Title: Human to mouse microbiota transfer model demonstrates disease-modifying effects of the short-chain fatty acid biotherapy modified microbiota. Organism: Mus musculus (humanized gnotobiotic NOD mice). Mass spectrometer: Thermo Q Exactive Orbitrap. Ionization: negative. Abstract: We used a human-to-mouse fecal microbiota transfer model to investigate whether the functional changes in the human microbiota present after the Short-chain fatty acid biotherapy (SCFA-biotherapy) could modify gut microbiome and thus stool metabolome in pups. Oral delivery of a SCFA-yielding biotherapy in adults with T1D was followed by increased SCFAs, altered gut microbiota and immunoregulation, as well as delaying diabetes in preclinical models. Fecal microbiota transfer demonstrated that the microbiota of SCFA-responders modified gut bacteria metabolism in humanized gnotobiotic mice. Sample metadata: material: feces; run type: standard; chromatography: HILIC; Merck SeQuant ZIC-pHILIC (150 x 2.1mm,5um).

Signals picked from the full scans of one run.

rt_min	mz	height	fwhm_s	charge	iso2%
4.17	629.3468	1.7e5	14	-	-
4.17	238.1085	1.6e5	10	-	-
4.17	132.8677	1.3e5	13	-	-
4.19	189.0456	1.9e5	8	-	-
4.23	210.0767	1.7e5	7	-	-
4.25	385.2340	2.0e5	45	-	-
4.25	119.0499	1.7e5	16	-	-
4.27	138.0195	2.0e5	21	-	-
4.27	92.0654	1.6e5	20	-	-
4.28	112.0775	1.3e5	22	-	-
4.30	437.2905	2.0e5	16	-	-
4.31	97.7693	1.1e5	7	-	-
4.34	252.0424	1.9e5	14	-	-
4.37	509.1140	1.6e5	15	-	-
4.39	148.0766	1.5e5	14	-	-
4.40	317.0496	1.7e5	22	-	-
4.40	291.0244	1.5e5	13	-	-
4.40	238.1082	1.5e5	15	-	-
4.40	221.0819	1.1e5	32	-	-
4.42	98.9667	1.7e5	36	-	-
4.43	437.2901	1.3e5	6	-	-
4.43	537.2846	1.2e5	13	-	-
4.45	130.0763	2.0e5	10	-	-
4.45	201.1131	1.9e5	17	-	-
4.45	127.8970	1.6e5	3	-	-
4.45	581.2318	1.6e5	15	-	-
4.45	742.4977	1.5e5	5	-	-
4.45	281.2482	1.3e5	17	-	-
4.45	181.0061	1.1e5	11	-	-
4.46	130.0481	1.7e5	6	-	-
4.46	288.1563	1.0e5	21	-	-
4.46	149.0971	9.2e4	8	-	-
4.48	225.0073	1.1e5	13	-	-
4.48	241.2174	9.6e4	7	-	-
4.48	151.0399	6.3e4	16	-	-
4.49	449.3341	6.2e4	4	-	-
4.51	345.1715	1.0e5	12	-	-
4.53	603.2129	1.6e5	18	-	-
4.53	145.0868	1.1e5	18	-	-
4.54	453.1718	7.3e4	13	-	-
